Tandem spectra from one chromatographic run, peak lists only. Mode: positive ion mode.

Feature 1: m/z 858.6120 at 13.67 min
131.0728 14
143.1041 4
177.1118 5
187.1129 3
265.2028 8
309.1961 6
316.7043 5
321.2527 7
427.3343 3
447.2550 6
559.3836 43
569.9335 10
576.4025 4
615.4943 5
700.5449 4
701.5123 5
760.5830 5
858.6118 100

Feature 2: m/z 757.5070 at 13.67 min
101.0638 4
140.1075 2
187.1273 2
195.0039 5
309.2977 3
326.2627 3
341.0303 2
383.2063 3
484.3590 3
567.4399 2
649.4661 3
659.5640 5
695.4003 3
713.6219 4
722.4845 2
740.6611 8
741.6078 3
757.5093 100

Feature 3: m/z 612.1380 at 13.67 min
177.1118 8
187.1160 14
207.0331 11
223.0640 62
223.0744 16
281.0483 47
281.0620 100
282.0558 11
283.2092 20
297.0822 25
298.0869 11
347.2495 11
355.0687 68
356.0541 9
356.0767 30
357.0663 13
572.3749 13
583.3859 13

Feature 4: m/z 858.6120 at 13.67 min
131.0785 10
221.1392 6
277.2181 5
282.2146 5
283.2019 5
418.3734 8
447.2798 10
493.4028 7
515.3719 9
535.4957 5
558.7723 5
559.3909 100
560.3608 5
560.3879 21
564.8451 8
739.3274 10
788.6192 8
849.5778 8

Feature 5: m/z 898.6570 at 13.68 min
89.0602 12
117.0910 13
158.1334 13
175.1331 24
185.1404 12
217.1964 11
283.2187 10
468.3701 13
503.3249 9
547.4146 10
591.3386 10
599.4362 37
600.4451 26
643.9123 15
679.4608 15
738.5030 12
818.1404 9
898.6653 100

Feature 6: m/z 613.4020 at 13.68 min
131.0693 62
177.1121 72
265.1613 74
282.1741 60
283.0602 60
321.6874 86
355.0911 82
356.0642 50
372.1002 100
389.2478 52
408.7595 50
415.2570 74
467.1287 90
524.8405 60
555.4636 64
596.4587 56
597.4702 88
613.3963 86

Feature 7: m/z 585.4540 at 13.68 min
89.0571 77
127.1488 51
133.0905 77
137.0823 67
199.1325 44
240.1066 42
358.2055 77
365.2539 53
373.2356 47
463.4154 47
496.3358 86
535.4435 63
540.3049 56
567.5163 47
568.3657 77
568.4689 100
569.3812 51
569.4045 44

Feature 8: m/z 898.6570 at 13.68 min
175.1307 46
175.1403 41
185.1347 20
187.1088 25
211.1126 31
244.1696 44
273.1945 34
357.7694 25
459.2744 35
516.8724 31
599.4458 59
600.4299 42
621.4653 29
699.5073 28
793.5941 23
817.5466 20
852.5833 42
898.6530 100

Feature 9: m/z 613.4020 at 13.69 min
117.0966 31
133.0885 33
175.1330 19
177.1166 46
249.1113 18
281.1870 23
372.1230 18
389.2494 31
389.2625 53
422.8881 20
438.2771 26
455.3573 59
521.3236 28
525.3775 100
561.3748 31
583.3764 27
584.3999 40
613.4074 79

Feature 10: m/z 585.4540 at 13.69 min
93.0663 39
124.9794 88
133.0945 71
135.1024 49
177.1146 80
199.1418 49
295.1933 100
298.2090 57
313.9999 43
354.2168 37
365.1812 63
371.2296 73
381.2401 49
431.2759 61
446.1189 53
540.3755 37
555.4821 47
569.5295 69

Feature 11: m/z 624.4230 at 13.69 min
83.0836 4
133.0923 3
170.1083 3
205.1971 2
211.1135 12
211.1244 2
212.1245 2
229.1175 3
281.1910 100
281.2552 2
282.1952 20
299.2020 97
300.2072 22
337.3450 3
442.6518 3
606.4110 2
607.5166 2
624.4182 2

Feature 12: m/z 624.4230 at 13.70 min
211.1086 14
211.1216 2
229.1192 4
253.1946 3
281.1902 86
282.1971 14
299.2017 100
300.1921 4
300.2071 5
544.4915 5

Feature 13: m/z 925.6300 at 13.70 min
223.0605 40
223.0732 37
281.0558 31
297.0956 34
302.7100 74
312.3314 31
355.0746 37
419.3015 43
446.1172 31
503.1310 42
543.3453 34
550.1465 72
580.3253 40
580.3773 38
647.4105 35
760.4802 54
825.7561 100
845.6182 35

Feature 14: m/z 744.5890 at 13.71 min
95.0909 13
135.1256 16
153.1275 100
171.1372 87
181.1586 16
223.0806 11
281.0557 26
283.0482 11
323.2454 22
323.2621 41
341.0227 13
341.2661 52
369.3010 15
432.1028 18
539.4216 19
551.5035 12
589.4901 11
727.6361 15

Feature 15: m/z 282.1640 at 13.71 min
134.0956 4
135.0862 4
143.0948 4
157.0962 4
165.0921 4
173.0571 4
175.1042 4
195.1117 5
196.0896 4
204.0578 6
205.2019 4
211.1159 48
212.1153 100
212.1248 25
213.1169 8
226.1290 9
226.1432 17
235.1547 9

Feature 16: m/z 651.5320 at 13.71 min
83.0854 19
188.0966 26
195.2005 18
211.1079 21
237.1898 20
281.1862 92
299.2010 100
299.2132 38
300.2068 17
335.1625 31
445.2707 22
530.2880 17
531.2973 20
572.5183 19
584.4980 23
611.8911 19
615.4128 20
632.7304 26

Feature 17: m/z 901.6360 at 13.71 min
103.0784 9
117.0903 8
117.0996 18
147.1152 9
178.1134 12
273.0592 9
302.7201 29
313.2545 11
332.2285 15
505.3334 10
565.4089 9
605.4153 17
663.4175 11
739.4866 12
780.2881 9
842.7667 14
861.0259 13
901.6435 100

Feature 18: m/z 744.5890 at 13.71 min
101.0577 18
153.1254 77
153.1349 20
154.1378 30
157.1201 14
171.1379 100
171.1491 13
172.1405 14
181.1595 37
181.1669 15
295.2350 24
323.2523 13
323.2652 15
324.2625 19
341.2681 51
351.2874 20
369.2991 19
511.4099 34

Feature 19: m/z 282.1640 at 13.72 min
131.0492 6
134.1008 6
135.1137 18
143.0858 6
155.0875 7
175.0794 6
195.0613 6
197.0931 10
210.1019 6
211.1166 12
211.1300 11
212.1158 100
225.1439 12
226.1233 7
226.1337 11
239.1358 8
264.1830 12
268.1812 6

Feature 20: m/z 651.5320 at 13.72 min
115.0391 36
117.0945 36
155.0990 36
204.0719 37
251.1684 36
267.2372 36
281.0569 48
281.1872 53
281.1965 67
300.1965 100
339.1463 80
354.3380 50
368.1649 73
383.2601 36
448.4954 50
535.0857 45
538.1749 45
611.4019 55

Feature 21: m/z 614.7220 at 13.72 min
71.0865 46
89.0576 50
133.0850 67
133.0932 79
174.0752 100
177.1121 78
185.1127 37
211.1174 72
224.2048 48
255.1711 37
327.2132 39
369.2644 50
411.7398 57
416.2863 37
417.3635 83
459.4205 46
575.2356 48
597.5253 59

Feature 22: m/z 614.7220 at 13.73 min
133.0872 66
153.1182 49
172.1300 58
177.1637 47
178.1214 67
205.1675 49
211.1509 53
281.1824 50
281.2037 100
283.1877 51
287.1001 66
335.2810 47
415.2463 84
415.2693 80
496.8394 64
516.2301 95
574.4249 80
575.4213 62

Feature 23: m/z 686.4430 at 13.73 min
141.1678 52
158.9756 39
166.0856 47
179.1153 36
185.1429 90
213.1582 89
348.0818 39
458.3342 66
561.3815 52
610.2990 60
624.4520 48
627.5728 39
641.4201 47
641.4334 100
648.4506 39
650.6214 37
679.4685 44
686.4409 71

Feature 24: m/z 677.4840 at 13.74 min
166.1049 39
175.1343 35
177.1498 32
281.1968 74
299.1997 61
383.2741 44
403.2359 34
454.2962 31
506.4771 58
555.4500 31
563.3301 32
595.4471 32
614.5341 32
633.3700 40
637.3740 100
641.5637 42
651.4396 32
661.6563 79

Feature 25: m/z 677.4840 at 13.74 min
100.1157 49
138.0926 63
157.1205 51
210.1348 49
253.2446 51
280.2677 49
297.2758 47
319.3164 98
505.3376 63
564.3432 49
572.4109 53
573.2966 49
574.6230 78
615.4885 76
615.5560 100
626.3871 55
642.4625 96
659.4951 82

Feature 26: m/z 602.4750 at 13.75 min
115.1208 100
205.0885 63
211.1078 19
211.1151 36
254.1789 25
265.1648 21
266.1446 20
281.1845 20
282.2039 36
283.1589 25
301.1697 44
320.2597 53
351.3638 23
449.9648 27
546.3161 20
585.4614 20
591.2377 20
600.0460 24

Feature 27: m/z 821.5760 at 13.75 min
108.0847 3
295.2001 5
312.7251 3
328.0443 3
364.1398 7
378.3398 4
543.0740 4
611.2222 4
640.8287 3
647.3945 5
648.4336 7
653.3995 3
679.4738 6
700.6620 3
727.1396 3
758.6475 4
759.4496 3
821.5735 100

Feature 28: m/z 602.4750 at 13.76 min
109.1059 73
197.1394 39
211.1274 60
270.1175 27
281.1677 37
281.1850 72
283.1756 54
284.1794 31
303.1678 28
305.2077 33
307.2424 27
328.2594 45
392.3675 31
455.2555 100
544.4761 34
562.2522 39
596.8187 34
602.4758 78

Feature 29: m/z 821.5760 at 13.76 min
253.1438 4
255.2404 3
273.7006 3
391.2138 2
455.3492 2
495.3261 2
519.4004 3
600.4953 3
618.2197 4
658.7514 3
661.6234 2
678.7814 4
716.7422 2
723.4532 3
762.9664 3
776.5485 3
787.6043 2
821.5821 100

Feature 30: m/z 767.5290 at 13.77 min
95.0814 5
117.0857 5
124.0903 5
176.1396 4
184.1004 5
225.0881 5
330.2215 4
343.1642 5
405.2955 7
467.3990 6
487.4522 8
524.8394 5
593.4221 5
611.3633 7
653.3843 8
667.4499 8
715.5579 5
767.5308 100

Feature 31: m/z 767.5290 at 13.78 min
89.0602 40
117.0938 55
131.0684 40
177.1166 55
188.2325 42
295.2625 57
306.2486 47
314.2775 45
367.2799 100
405.3525 60
513.3446 51
517.5781 40
540.4205 68
623.4088 81
703.6293 43
704.6290 47
722.4924 43
726.7149 49

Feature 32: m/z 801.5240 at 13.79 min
100.1119 89
113.1328 58
129.0847 67
204.1555 100
231.2049 53
274.1675 56
349.2261 61
447.2936 64
517.2910 50
564.3886 50
684.6348 78
725.6802 53
761.5039 50
766.6715 58
769.4781 72

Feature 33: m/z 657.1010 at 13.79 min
117.1004 31
157.1203 48
175.1494 29
228.1516 24
263.1276 48
281.1860 26
284.1675 29
410.7656 39
459.2729 100
459.2898 49
494.4464 35
505.3348 31
569.5471 26
582.5462 26
595.3804 25
640.5157 32
640.5395 26
640.5576 31

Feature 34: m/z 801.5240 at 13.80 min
115.0742 7
157.1207 18
197.2312 8
260.1141 13
329.2785 11
340.2272 7
355.0888 9
429.2805 8
430.1012 11
457.3044 7
649.2593 16
701.2590 8
748.6624 8
766.5938 9
783.7008 8
784.5820 10
801.5354 100

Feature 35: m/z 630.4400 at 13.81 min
187.1169 8
263.0998 7
285.1997 18
303.1970 100
304.1939 6
408.2476 6
408.2591 8
437.7768 5
440.6556 7
443.2503 5
487.4632 5
556.3676 5
565.1934 5
577.4911 6
612.4984 5
613.2994 6
621.4082 6
630.4420 5

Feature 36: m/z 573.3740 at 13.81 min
117.0940 30
177.1658 26
186.0330 18
222.1332 27
237.1222 19
259.1529 27
278.2362 18
295.1617 42
295.1781 100
313.1643 18
382.1017 21
395.2467 26
410.9969 21
447.9374 18
471.3522 33
524.4728 38

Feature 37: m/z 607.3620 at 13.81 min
125.1345 5
168.1009 5
173.1591 6
180.1198 6
189.0987 9
221.1154 5
277.2122 5
319.2997 5
329.1973 5
407.3309 6
436.3292 5
463.7232 11
466.3438 5
496.2753 8
551.3408 7
573.5231 5
602.4929 6
607.3686 100

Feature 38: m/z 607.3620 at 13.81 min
109.1083 51
145.1219 35
159.1055 51
160.0860 41
163.1529 39
190.1155 41
195.2147 57
214.1516 39
225.2187 73
325.2917 37
367.2734 57
369.2643 78
388.3085 45
429.2917 41
496.3117 51
562.4811 100
567.9262 37
583.3931 39

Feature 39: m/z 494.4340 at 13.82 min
100.1235 6
124.1090 7
133.0861 6
135.1198 10
138.0920 26
152.1078 100
157.1066 5
170.1176 9
171.1027 12
224.1577 5
224.1708 9
224.2104 6
239.1974 8
252.1967 36
453.3712 5
455.2438 7
460.3979 6
476.5070 8

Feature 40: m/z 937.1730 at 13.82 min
186.1254 47
227.2041 23
251.1612 39
272.1853 21
273.1685 22
368.2475 23
447.2939 31
484.3393 26
599.3622 21
600.4222 22
614.6649 26
717.5074 24
736.2423 52
835.5730 71
860.5488 25
877.4891 22
910.6181 23
929.6609 100

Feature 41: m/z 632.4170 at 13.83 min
81.0271 50
119.0789 57
127.0732 55
151.1425 45
173.1250 52
177.1207 100
200.2098 45
303.1286 48
303.2123 64
380.7443 55
403.2840 52
413.2583 100
415.0316 48
447.2843 57
546.9758 50
551.5303 66
596.5699 61
615.6335 59

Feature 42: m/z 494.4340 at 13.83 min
98.0962 4
100.1142 9
110.0949 4
124.1082 11
124.1143 7
138.0885 4
138.0968 18
152.1073 100
152.1151 25
153.0938 4
170.1161 5
170.1223 15
171.1109 4
237.1696 6
238.1835 8
252.1933 22
252.2054 8
455.3384 5

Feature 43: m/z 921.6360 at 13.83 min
237.1442 1
252.1712 3
281.1895 2
307.1932 2
310.1998 2
388.2453 1
390.2452 2
449.2857 2
509.0197 2
569.9059 1
638.0300 1
663.0167 5
752.4578 1
770.5157 1
829.8641 1
841.8135 1
904.5189 2
921.6312 100

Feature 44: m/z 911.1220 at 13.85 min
113.1020 3
141.1645 4
292.1820 4
353.2664 3
400.7599 7
552.2355 4
556.3243 4
563.4712 4
580.5443 3
740.0830 4
753.3993 4
756.5491 8
784.5476 4
790.0411 5
829.7604 12
855.1263 3
892.3238 8
911.1147 100

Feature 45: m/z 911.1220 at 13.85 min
215.1386 2
323.2652 2
323.3424 2
370.7858 3
405.3286 2
456.3512 2
459.2353 2
579.4653 2
634.1317 3
657.6351 2
684.6243 2
686.1064 2
797.5276 2
840.1938 2
869.5370 2
911.1243 100

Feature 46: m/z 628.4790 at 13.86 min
109.1017 65
196.1416 59
198.1064 65
283.1686 62
284.1980 57
285.1953 97
291.2115 73
302.1854 59
460.2994 84
466.8030 100
571.8589 59
585.4106 70
593.5254 57
594.5091 84
596.1576 68
606.4125 87
611.5835 57
621.4059 78

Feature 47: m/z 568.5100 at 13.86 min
101.0648 2
133.0917 2
244.2245 3
244.2352 6
245.2306 4
306.3071 6
306.3196 14
307.3240 2
324.3285 18
532.5069 5
550.5196 100
550.5532 3
551.5272 46

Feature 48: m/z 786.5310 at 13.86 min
117.0886 3
170.0891 4
263.2000 3
289.8471 3
324.1432 2
360.2940 3
388.2499 3
404.2931 3
453.3471 3
482.3386 4
530.4667 3
607.4305 3
624.8251 2
724.5071 2
751.6757 2
769.7451 2
781.5386 3
786.5319 100

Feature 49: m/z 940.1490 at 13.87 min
115.0772 2
163.1443 1
243.1514 1
244.1553 1
270.7111 1
400.2014 1
447.2910 1
451.0201 2
546.3916 2
554.4066 1
727.4548 3
765.7755 1
861.4453 1
870.0653 1
893.7350 2
896.5828 1
897.1255 1
940.1425 100

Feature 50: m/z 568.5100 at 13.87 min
244.2279 14
306.3166 13
324.3246 13
324.3387 6
532.4909 2
532.5130 4
550.5187 100
550.5531 3
551.5173 24
551.5355 20

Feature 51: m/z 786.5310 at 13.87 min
124.0824 2
175.1378 3
178.1180 3
189.1198 2
251.1841 2
284.2716 2
446.4094 2
485.3733 2
502.1562 3
505.3634 2
573.2836 2
591.3500 3
608.4000 3
632.5994 2
663.4490 2
726.6399 3
733.6552 2
786.5364 100

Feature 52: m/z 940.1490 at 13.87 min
117.0935 1
175.1379 1
210.1198 2
321.2403 1
515.9930 1
521.0593 1
523.3878 1
583.2576 1
674.6844 1
684.0807 1
816.6697 2
933.0283 1
940.1392 100

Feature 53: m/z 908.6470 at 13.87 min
117.0957 40
157.1232 53
159.1081 42
159.1346 35
163.1221 37
194.1214 86
229.1532 58
233.1725 62
233.1816 71
252.1604 53
300.1883 42
529.3081 39
578.3527 51
634.4283 100
694.1119 42
761.1591 39
837.8270 60
893.2487 40

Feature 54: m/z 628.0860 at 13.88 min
117.0962 58
133.0863 100
175.1475 53
187.1151 37
211.1200 29
224.2069 29
239.1808 28
281.1948 36
283.2682 54
313.1872 28
335.7232 39
379.7384 26
382.1605 39
383.1749 37
409.2480 57
438.7612 46
475.3037 26
505.3590 38

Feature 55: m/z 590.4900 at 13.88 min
99.0445 49
109.0985 51
113.0878 51
177.1089 70
222.1857 51
246.1991 51
288.2468 49
292.2348 54
296.1817 76
305.2352 49
307.1781 51
315.1964 73
429.3744 65
458.2868 51
468.2676 54
542.3591 62
555.3419 89
572.3327 100

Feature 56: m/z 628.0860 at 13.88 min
90.9952 49
133.0843 41
133.0904 43
137.0951 41
221.1422 100
223.1274 55
257.1335 39
289.0587 43
359.7175 41
381.2340 55
381.7397 86
415.2296 65
429.2865 59
438.7885 41
497.8323 49
525.3334 43
554.9120 43
555.3618 90

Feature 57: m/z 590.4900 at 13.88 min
98.0686 39
127.0844 42
147.1145 39
151.1445 30
267.1944 31
278.1884 28
338.1659 31
417.4121 56
429.4844 100
453.3477 33
528.5131 64
531.4639 39
573.5526 56

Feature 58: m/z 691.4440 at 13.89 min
114.0740 37
179.0701 34
223.1360 50
235.2094 43
294.1984 77
330.2119 80
348.2995 34
366.7318 29
416.2551 27
446.9958 31
457.0979 67
518.3591 49
521.3305 30
521.4169 47
527.3648 30
629.5482 29
651.4632 37
691.4508 100

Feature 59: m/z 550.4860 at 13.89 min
95.0809 26
227.1302 27
231.1009 26
244.2321 100
294.1981 100
296.1761 34
306.3058 52
307.3176 42
324.3258 43
324.3424 90
351.7227 46
369.1685 42
432.4119 50
438.2016 26
438.4047 27
495.2542 43
495.2830 97
532.5135 77

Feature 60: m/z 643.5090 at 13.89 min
91.0789 5
109.1086 6
215.1266 4
297.1964 12
323.2016 6
330.2013 5
335.3069 5
377.3517 4
459.2870 7
503.3111 11
561.3501 6
562.9607 12
565.3669 5
597.5120 6
598.4612 4
621.4219 5
628.7426 5
643.5077 100

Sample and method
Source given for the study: cover crops
Preparation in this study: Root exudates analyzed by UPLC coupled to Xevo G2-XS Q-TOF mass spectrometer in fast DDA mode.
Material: root exudate
Dataset: CoverCrop RootExudates LCMS/MS DDA
Repository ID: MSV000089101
